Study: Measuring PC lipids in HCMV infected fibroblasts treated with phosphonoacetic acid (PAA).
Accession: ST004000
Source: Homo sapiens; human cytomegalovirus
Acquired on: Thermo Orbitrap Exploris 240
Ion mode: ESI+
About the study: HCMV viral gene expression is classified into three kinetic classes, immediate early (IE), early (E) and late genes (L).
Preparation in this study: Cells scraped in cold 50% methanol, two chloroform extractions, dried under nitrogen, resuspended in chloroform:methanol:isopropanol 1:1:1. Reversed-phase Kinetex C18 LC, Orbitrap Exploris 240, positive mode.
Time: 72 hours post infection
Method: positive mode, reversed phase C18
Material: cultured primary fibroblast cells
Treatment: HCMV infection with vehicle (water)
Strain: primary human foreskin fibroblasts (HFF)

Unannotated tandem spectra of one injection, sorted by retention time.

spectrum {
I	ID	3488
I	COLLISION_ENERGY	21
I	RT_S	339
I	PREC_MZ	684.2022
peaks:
{73.0469, 7%}  {73.9314, 4%}  {85.0504, 3%}  {149.0450, 5%}  {158.9641, 3%}  {175.0527, 3%}  {221.0847, 10%}  {225.0431, 5%}  {239.0940, 5%}  {281.0511, 6%}
{285.0097, 5%}  {341.0178, 11%}  {355.0692, 25%}  {359.0282, 26%}  {387.3856, 3%}  {429.0884, 37%}  {454.4074, 4%}  {684.2026, 100%}
}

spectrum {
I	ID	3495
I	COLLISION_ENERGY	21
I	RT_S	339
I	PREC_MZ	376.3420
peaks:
{54.2329, 100%}  {65.5166, 75%}  {74.8211, 64%}  {78.0747, 66%}  {103.8713, 59%}  {107.7763, 80%}  {109.6552, 74%}  {128.6458, 84%}  {129.6738, 70%}  {143.5221, 70%}
{216.9817, 81%}
}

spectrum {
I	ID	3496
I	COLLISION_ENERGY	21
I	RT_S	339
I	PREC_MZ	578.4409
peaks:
{72.0175, 12%}  {72.0916, 13%}  {87.0977, 12%}  {104.1071, 49%}  {158.9642, 20%}  {184.0734, 100%}  {251.9662, 13%}  {330.7054, 15%}  {412.8245, 14%}  {415.1035, 16%}
{560.4112, 23%}
}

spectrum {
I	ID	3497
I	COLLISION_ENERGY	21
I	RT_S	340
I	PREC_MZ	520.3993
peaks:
{137.1080, 84%}  {226.9368, 100%}  {327.9690, 93%}  {420.5159, 84%}
}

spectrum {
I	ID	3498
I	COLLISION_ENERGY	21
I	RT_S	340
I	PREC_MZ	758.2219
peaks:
{149.0448, 8%}  {167.0555, 4%}  {184.0733, 22%}  {221.0850, 10%}  {225.0432, 8%}  {239.0939, 4%}  {281.0516, 17%}  {299.0615, 33%}  {341.0184, 5%}  {355.0705, 12%}
{359.0287, 12%}  {413.2659, 4%}  {414.2701, 9%}  {415.0370, 15%}  {415.2734, 7%}  {429.0895, 16%}  {503.1077, 11%}  {758.2222, 100%}
}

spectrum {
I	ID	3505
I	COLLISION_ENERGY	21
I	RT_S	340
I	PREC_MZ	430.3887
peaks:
{60.0808, 68%}  {64.9774, 10%}  {158.9639, 100%}  {220.1094, 8%}  {360.0295, 14%}  {380.4228, 7%}  {430.3881, 30%}
}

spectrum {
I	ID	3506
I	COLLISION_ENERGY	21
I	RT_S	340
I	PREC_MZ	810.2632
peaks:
{94.0342, 41%}  {184.0732, 100%}  {245.8021, 43%}  {327.6984, 38%}
}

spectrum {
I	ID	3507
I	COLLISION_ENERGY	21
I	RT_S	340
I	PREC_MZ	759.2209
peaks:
{149.0449, 8%}  {184.0734, 45%}  {221.0848, 6%}  {225.0432, 5%}  {239.0952, 6%}  {281.0512, 13%}  {282.0531, 7%}  {299.0616, 19%}  {300.0620, 13%}  {341.0172, 5%}
{355.0701, 11%}  {359.0279, 9%}  {360.0288, 5%}  {415.0373, 8%}  {416.0376, 7%}  {430.0905, 7%}  {504.1053, 9%}  {759.2214, 100%}
}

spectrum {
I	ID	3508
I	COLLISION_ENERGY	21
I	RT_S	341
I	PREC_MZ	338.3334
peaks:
{256.2635, 100%}  {321.3155, 10%}
}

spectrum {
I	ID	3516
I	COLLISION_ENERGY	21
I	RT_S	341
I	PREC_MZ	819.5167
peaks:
{91.9088, 30%}  {98.0062, 26%}  {99.0611, 22%}  {102.1276, 28%}  {119.8985, 26%}  {396.3156, 32%}  {413.2665, 100%}
}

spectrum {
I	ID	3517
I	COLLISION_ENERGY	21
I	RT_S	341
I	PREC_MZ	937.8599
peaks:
{413.2650, 100%}  {413.3786, 91%}  {453.5263, 99%}  {495.3537, 81%}  {633.1595, 100%}
}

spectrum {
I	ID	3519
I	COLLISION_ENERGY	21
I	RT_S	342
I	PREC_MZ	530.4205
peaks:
{97.0083, 74%}  {177.1846, 82%}  {188.1754, 79%}  {318.1196, 75%}  {341.9893, 100%}  {468.6519, 79%}  {474.1868, 74%}
}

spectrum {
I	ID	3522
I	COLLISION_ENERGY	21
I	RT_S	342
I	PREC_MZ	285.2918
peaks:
{284.2943, 2%}  {285.2980, 100%}
}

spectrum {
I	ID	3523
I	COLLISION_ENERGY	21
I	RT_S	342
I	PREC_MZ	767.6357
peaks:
{117.0910, 29%}  {184.0733, 24%}  {203.0860, 100%}  {256.2341, 18%}  {355.2493, 16%}  {389.8382, 19%}  {484.3519, 27%}
}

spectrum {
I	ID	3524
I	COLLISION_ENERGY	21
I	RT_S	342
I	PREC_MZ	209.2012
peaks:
{149.0233, 25%}  {167.0339, 4%}  {203.0856, 2%}  {209.2011, 100%}
}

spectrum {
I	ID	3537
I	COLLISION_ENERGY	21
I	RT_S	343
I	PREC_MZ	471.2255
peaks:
{80.9477, 68%}  {164.0943, 14%}  {225.2397, 14%}  {413.2653, 100%}  {415.2736, 13%}  {450.2497, 13%}  {471.2229, 16%}
}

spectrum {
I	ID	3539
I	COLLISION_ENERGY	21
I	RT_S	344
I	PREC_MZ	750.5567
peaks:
{88.1121, 89%}  {90.9835, 12%}  {162.2028, 11%}  {184.0734, 45%}  {211.9192, 11%}  {262.7549, 10%}  {349.4204, 12%}  {413.2664, 100%}  {655.2785, 11%}  {750.5587, 68%}
}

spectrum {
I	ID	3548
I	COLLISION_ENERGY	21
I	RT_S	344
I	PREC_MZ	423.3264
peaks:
{58.0243, 2%}  {71.9093, 2%}  {149.0236, 4%}  {243.1733, 3%}  {273.2061, 2%}  {392.2898, 5%}  {423.3257, 100%}
}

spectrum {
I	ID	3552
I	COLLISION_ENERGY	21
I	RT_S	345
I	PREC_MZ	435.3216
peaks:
{58.0463, 26%}  {61.9510, 24%}  {115.9084, 30%}  {116.9663, 26%}  {263.8371, 26%}  {345.9529, 26%}  {379.1409, 33%}  {435.3237, 100%}
}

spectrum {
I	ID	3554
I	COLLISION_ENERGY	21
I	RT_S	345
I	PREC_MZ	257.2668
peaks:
{88.0758, 1%}  {195.0123, 1%}  {208.0202, 1%}  {252.9781, 1%}  {257.2669, 100%}
}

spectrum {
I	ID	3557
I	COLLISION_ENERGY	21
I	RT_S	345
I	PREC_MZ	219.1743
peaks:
{89.9494, 2%}  {142.8492, 2%}  {197.1372, 2%}  {219.1742, 100%}
}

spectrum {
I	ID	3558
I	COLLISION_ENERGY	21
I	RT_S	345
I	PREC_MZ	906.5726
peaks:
{202.0657, 4%}  {205.1222, 4%}  {219.1745, 6%}  {295.1179, 3%}  {355.0700, 5%}  {359.0292, 3%}  {413.2681, 5%}  {429.0893, 3%}  {443.1702, 54%}  {499.2315, 13%}
{555.2946, 15%}  {563.2288, 13%}  {591.2226, 14%}  {609.2326, 30%}  {611.3533, 5%}  {665.2956, 4%}  {703.3484, 4%}  {906.5726, 100%}
}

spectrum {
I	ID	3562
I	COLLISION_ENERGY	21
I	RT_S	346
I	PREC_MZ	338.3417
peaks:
{256.2634, 8%}  {338.3414, 100%}
}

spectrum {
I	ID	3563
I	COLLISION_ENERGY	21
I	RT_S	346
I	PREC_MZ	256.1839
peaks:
{194.0092, 6%}  {256.1841, 100%}
}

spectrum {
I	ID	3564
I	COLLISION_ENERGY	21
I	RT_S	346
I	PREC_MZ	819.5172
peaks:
{100.9419, 16%}  {133.0378, 22%}  {151.0194, 16%}  {158.9641, 22%}  {184.0732, 33%}  {345.6818, 17%}  {413.2650, 100%}  {520.6677, 18%}  {540.5867, 18%}  {573.1603, 20%}
}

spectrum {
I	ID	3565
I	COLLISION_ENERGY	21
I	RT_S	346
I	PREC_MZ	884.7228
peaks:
{117.0910, 77%}  {118.0945, 15%}  {147.0138, 12%}  {157.0477, 14%}  {175.1331, 52%}  {184.0733, 20%}  {233.1746, 20%}  {400.9981, 15%}  {471.6935, 14%}  {599.4392, 63%}
{600.4399, 100%}  {685.0814, 14%}  {867.6921, 72%}  {884.7170, 69%}
}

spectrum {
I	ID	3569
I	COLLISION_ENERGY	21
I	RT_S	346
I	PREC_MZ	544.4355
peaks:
{154.1588, 89%}  {158.9636, 75%}  {225.2798, 70%}  {250.9050, 70%}  {303.8799, 57%}  {386.9977, 63%}  {414.2714, 100%}
}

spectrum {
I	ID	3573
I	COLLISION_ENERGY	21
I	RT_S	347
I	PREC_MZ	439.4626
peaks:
{66.0733, 79%}  {84.9521, 87%}  {137.9447, 100%}  {363.3987, 86%}
}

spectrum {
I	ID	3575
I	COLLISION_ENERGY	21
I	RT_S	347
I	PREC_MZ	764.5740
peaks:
{102.1276, 100%}  {158.9643, 16%}  {166.8865, 9%}  {184.0734, 36%}  {317.0940, 9%}  {392.8929, 10%}  {413.2660, 17%}  {440.5381, 9%}  {468.4004, 9%}  {764.5772, 56%}
}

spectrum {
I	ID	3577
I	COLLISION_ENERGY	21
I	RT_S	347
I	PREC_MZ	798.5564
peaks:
{116.9218, 46%}  {168.9626, 38%}  {184.0738, 100%}  {198.0274, 37%}  {267.0484, 49%}  {357.9066, 46%}  {391.6819, 40%}  {460.7377, 42%}
}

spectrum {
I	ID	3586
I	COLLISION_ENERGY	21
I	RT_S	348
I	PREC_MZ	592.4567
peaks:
{77.8997, 16%}  {97.9943, 19%}  {203.0854, 100%}  {204.2590, 15%}  {409.3428, 17%}
}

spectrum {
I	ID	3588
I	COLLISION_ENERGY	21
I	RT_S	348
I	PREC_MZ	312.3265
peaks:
{109.0334, 1%}  {109.0976, 1%}  {158.0285, 1%}  {203.0851, 6%}  {312.3260, 100%}
}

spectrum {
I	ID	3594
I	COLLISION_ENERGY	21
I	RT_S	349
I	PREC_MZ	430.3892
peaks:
{60.0808, 100%}  {64.9773, 9%}  {133.1781, 8%}  {158.9640, 100%}  {304.2148, 8%}  {311.2967, 9%}  {430.3883, 39%}
}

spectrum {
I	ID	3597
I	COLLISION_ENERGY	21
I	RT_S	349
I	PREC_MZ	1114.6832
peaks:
{209.1175, 12%}  {229.2799, 9%}  {237.1119, 46%}  {293.1741, 41%}  {297.7419, 8%}  {452.9818, 9%}  {611.8275, 8%}  {819.4681, 16%}  {1097.6499, 19%}  {1114.6826, 100%}
}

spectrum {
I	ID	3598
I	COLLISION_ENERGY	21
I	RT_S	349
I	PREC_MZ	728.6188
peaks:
{120.0167, 29%}  {133.0862, 48%}  {171.8696, 29%}  {184.0738, 100%}  {197.2189, 31%}  {338.2847, 46%}  {560.2103, 30%}
}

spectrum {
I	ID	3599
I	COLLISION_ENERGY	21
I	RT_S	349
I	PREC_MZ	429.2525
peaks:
{202.0385, 81%}  {333.3301, 86%}  {359.0288, 100%}
}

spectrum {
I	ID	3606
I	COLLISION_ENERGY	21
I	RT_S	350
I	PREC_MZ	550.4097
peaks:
{80.9481, 73%}  {85.8812, 72%}  {90.0732, 86%}  {122.9186, 74%}  {376.0036, 70%}  {414.2678, 100%}
}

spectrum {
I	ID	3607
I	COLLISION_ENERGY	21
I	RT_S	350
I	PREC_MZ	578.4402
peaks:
{73.0435, 61%}  {74.1021, 62%}  {104.1070, 100%}  {126.0341, 60%}  {163.9414, 60%}  {184.0736, 53%}
}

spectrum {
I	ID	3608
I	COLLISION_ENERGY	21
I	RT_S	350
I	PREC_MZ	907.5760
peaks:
{126.9998, 5%}  {182.8035, 5%}  {261.9513, 4%}  {355.0701, 9%}  {363.9192, 4%}  {384.8688, 5%}  {413.2660, 5%}  {429.0884, 5%}  {443.1694, 37%}  {444.1738, 29%}
{500.2339, 7%}  {555.2932, 6%}  {556.2972, 10%}  {591.2220, 7%}  {592.2272, 10%}  {609.2322, 11%}  {610.2377, 21%}  {907.5767, 100%}
}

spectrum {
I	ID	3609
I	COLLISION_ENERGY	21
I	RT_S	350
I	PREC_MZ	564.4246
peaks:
{60.0618, 69%}  {264.9307, 100%}  {373.1653, 70%}
}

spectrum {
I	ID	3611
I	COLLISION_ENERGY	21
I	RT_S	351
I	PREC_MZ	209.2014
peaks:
{149.0233, 27%}  {167.0341, 4%}  {203.0851, 2%}  {209.2011, 100%}
}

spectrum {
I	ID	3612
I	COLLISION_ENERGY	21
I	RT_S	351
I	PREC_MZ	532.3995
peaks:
{79.9033, 8%}  {95.0971, 9%}  {109.0409, 11%}  {114.8461, 10%}  {142.1225, 100%}  {203.0858, 62%}  {329.2293, 10%}  {413.2658, 30%}  {529.2896, 12%}
}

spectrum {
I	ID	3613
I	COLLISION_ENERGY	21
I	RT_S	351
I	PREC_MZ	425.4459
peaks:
{66.0090, 20%}  {86.0325, 17%}  {90.0636, 18%}  {97.0716, 17%}  {132.9240, 17%}  {158.9637, 100%}  {288.9229, 28%}  {316.8646, 19%}  {369.2789, 43%}  {415.9119, 23%}
}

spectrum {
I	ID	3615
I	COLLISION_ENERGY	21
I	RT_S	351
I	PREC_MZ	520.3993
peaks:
{79.8861, 18%}  {80.9061, 14%}  {203.0854, 100%}  {339.1860, 15%}
}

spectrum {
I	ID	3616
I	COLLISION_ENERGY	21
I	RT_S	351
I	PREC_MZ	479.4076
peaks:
{88.1121, 100%}  {89.1154, 18%}
}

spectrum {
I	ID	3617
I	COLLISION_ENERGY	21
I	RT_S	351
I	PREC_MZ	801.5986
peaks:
{97.0266, 20%}  {184.0730, 24%}  {249.0684, 20%}  {277.0778, 21%}  {279.8104, 21%}  {375.7621, 20%}  {386.6857, 20%}  {411.2517, 58%}  {413.2656, 100%}  {426.9501, 22%}
{658.6786, 26%}  {767.1036, 23%}  {788.3179, 23%}
}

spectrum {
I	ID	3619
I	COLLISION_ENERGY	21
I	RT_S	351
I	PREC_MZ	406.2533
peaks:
{165.8526, 9%}  {176.1666, 8%}  {242.2171, 7%}  {360.3232, 14%}  {406.2534, 100%}
}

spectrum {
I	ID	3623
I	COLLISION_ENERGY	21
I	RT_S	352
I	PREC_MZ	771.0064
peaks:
{184.0735, 100%}  {290.7565, 23%}  {304.8761, 22%}  {413.2666, 62%}  {448.0157, 21%}  {587.4619, 79%}  {588.4635, 36%}  {599.9481, 23%}  {711.4536, 41%}
}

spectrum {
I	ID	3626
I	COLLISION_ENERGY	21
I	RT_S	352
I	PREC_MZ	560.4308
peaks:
{132.0307, 23%}  {158.9641, 100%}  {170.1541, 96%}  {203.9568, 22%}  {344.3795, 25%}
}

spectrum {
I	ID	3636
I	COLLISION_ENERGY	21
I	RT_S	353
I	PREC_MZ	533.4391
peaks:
{89.0774, 19%}  {142.1225, 44%}  {143.9453, 16%}  {145.9350, 22%}  {229.7388, 16%}  {413.2659, 100%}
}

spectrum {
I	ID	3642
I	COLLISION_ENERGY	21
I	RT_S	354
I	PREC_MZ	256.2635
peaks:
{194.0093, 2%}  {256.2632, 100%}
}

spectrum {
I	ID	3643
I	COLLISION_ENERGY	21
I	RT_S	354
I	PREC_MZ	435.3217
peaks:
{90.9922, 44%}  {233.0188, 35%}  {435.3231, 100%}
}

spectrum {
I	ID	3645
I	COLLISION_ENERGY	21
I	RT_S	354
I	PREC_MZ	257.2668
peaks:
{67.9293, 1%}  {121.0508, 1%}  {136.8600, 1%}  {183.9637, 1%}  {195.0117, 1%}  {257.2667, 100%}
}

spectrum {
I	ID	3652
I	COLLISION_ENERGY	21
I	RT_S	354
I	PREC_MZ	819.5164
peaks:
{93.8807, 12%}  {184.0739, 24%}  {203.0857, 76%}  {301.1588, 15%}  {320.8019, 15%}  {359.3864, 14%}  {429.2393, 100%}  {636.3367, 16%}  {699.2302, 15%}
}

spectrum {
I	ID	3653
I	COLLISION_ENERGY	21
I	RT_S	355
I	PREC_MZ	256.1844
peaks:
{88.0757, 2%}  {194.0092, 6%}  {256.1841, 100%}
}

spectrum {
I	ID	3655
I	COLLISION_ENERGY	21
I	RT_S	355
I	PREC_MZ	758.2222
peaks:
{113.8560, 3%}  {149.0447, 5%}  {167.0553, 5%}  {184.0734, 48%}  {221.0845, 9%}  {225.0425, 5%}  {281.0508, 19%}  {299.0620, 28%}  {341.0178, 6%}  {355.0700, 12%}
{359.0272, 14%}  {413.2653, 15%}  {414.2703, 4%}  {415.0374, 15%}  {429.0887, 11%}  {442.4976, 3%}  {503.1071, 13%}  {758.2211, 100%}
}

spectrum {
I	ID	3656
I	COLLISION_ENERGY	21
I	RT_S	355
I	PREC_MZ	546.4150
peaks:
{114.9476, 17%}  {150.8082, 18%}  {156.1385, 100%}  {205.8608, 19%}  {256.0027, 19%}  {427.3089, 22%}
}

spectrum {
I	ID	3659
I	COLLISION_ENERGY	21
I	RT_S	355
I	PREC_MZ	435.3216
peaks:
{53.9522, 71%}  {72.0336, 79%}  {117.8896, 88%}  {149.0229, 100%}  {290.7024, 89%}  {293.2491, 85%}  {337.1569, 87%}
}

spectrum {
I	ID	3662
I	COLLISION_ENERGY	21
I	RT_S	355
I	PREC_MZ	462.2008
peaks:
{163.0606, 28%}  {181.0712, 13%}  {237.0793, 100%}  {311.0981, 4%}  {355.0695, 7%}  {385.1172, 51%}  {462.2001, 29%}
}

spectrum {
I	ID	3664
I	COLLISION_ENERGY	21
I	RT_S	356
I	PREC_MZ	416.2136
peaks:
{50.9694, 18%}  {110.8462, 19%}  {119.0852, 27%}  {166.8466, 20%}  {203.0851, 100%}  {297.0822, 22%}
}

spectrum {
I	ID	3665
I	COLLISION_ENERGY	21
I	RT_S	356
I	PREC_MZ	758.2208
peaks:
{149.0450, 8%}  {184.0734, 100%}  {224.8200, 7%}  {239.0940, 7%}  {281.0516, 14%}  {282.0510, 12%}  {299.0623, 26%}  {300.0625, 16%}  {356.0702, 11%}  {359.0281, 13%}
{360.0297, 8%}  {413.2659, 46%}  {414.2698, 45%}  {415.0372, 9%}  {416.0358, 8%}  {429.0866, 7%}  {430.0901, 10%}  {504.1093, 8%}
}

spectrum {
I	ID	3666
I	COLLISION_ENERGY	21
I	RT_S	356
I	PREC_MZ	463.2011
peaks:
{50.9121, 5%}  {56.0685, 5%}  {56.9072, 5%}  {60.0414, 5%}  {74.0965, 100%}  {102.9643, 5%}  {163.0606, 16%}  {181.0716, 12%}  {237.0794, 68%}  {238.0799, 71%}
{319.3360, 5%}  {338.3418, 8%}  {356.0708, 8%}  {385.1172, 12%}  {386.1176, 70%}  {433.4363, 6%}  {463.2016, 39%}
}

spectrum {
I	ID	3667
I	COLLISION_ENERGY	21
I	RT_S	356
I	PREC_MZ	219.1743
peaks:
{86.8969, 2%}  {203.0858, 12%}  {219.1743, 100%}
}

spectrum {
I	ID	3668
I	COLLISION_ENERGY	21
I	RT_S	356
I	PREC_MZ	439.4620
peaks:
{102.1279, 100%}  {256.1399, 80%}  {436.5089, 98%}
}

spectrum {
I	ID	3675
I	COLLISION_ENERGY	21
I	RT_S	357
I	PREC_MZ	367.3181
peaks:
{367.2612, 2%}  {367.3183, 100%}  {367.3767, 9%}
}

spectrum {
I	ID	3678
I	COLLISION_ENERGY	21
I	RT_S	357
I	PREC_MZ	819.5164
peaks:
{106.0498, 33%}  {180.7870, 28%}  {184.0731, 41%}  {270.8247, 30%}  {413.2655, 100%}  {414.2687, 32%}  {512.9144, 28%}  {712.9062, 32%}  {749.2825, 28%}  {803.2057, 30%}
}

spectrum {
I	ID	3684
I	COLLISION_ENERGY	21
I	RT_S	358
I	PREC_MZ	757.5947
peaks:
{299.0612, 6%}  {367.3184, 6%}  {413.2661, 100%}
}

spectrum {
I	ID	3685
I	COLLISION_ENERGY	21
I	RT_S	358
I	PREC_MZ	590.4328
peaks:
{102.1276, 100%}  {590.4312, 28%}
}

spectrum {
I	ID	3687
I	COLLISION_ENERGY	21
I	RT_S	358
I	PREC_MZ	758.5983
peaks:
{149.0449, 15%}  {167.0547, 6%}  {184.0734, 74%}  {221.0842, 15%}  {239.0952, 12%}  {281.0511, 29%}  {299.0616, 50%}  {300.0622, 7%}  {341.0179, 10%}  {355.0706, 22%}
{359.0288, 22%}  {368.3212, 6%}  {413.2661, 83%}  {414.2697, 100%}  {415.0360, 25%}  {429.0888, 25%}  {430.0894, 6%}  {503.1074, 18%}
}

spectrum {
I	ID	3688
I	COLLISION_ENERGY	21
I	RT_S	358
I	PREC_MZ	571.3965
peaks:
{571.3964, 100%}
}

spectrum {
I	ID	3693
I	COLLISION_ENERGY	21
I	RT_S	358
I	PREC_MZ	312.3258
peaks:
{116.8630, 1%}  {227.1321, 1%}  {250.8510, 1%}  {263.2417, 1%}  {312.3260, 100%}
}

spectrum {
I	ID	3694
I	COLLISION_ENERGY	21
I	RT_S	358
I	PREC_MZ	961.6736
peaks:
{413.2661, 100%}  {414.2698, 5%}  {571.3967, 14%}  {961.6730, 8%}
}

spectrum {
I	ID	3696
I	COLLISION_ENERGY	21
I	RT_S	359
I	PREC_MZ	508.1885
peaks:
{203.0853, 16%}  {237.0793, 100%}  {459.1352, 11%}  {508.1901, 21%}
}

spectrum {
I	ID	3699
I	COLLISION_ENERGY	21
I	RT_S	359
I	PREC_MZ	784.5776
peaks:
{118.8733, 10%}  {120.1535, 9%}  {184.0733, 100%}  {360.0650, 10%}  {393.2975, 74%}  {394.2998, 54%}  {413.2654, 36%}  {414.2701, 28%}  {601.4788, 23%}  {716.5262, 12%}
{725.4717, 14%}  {784.5765, 60%}
}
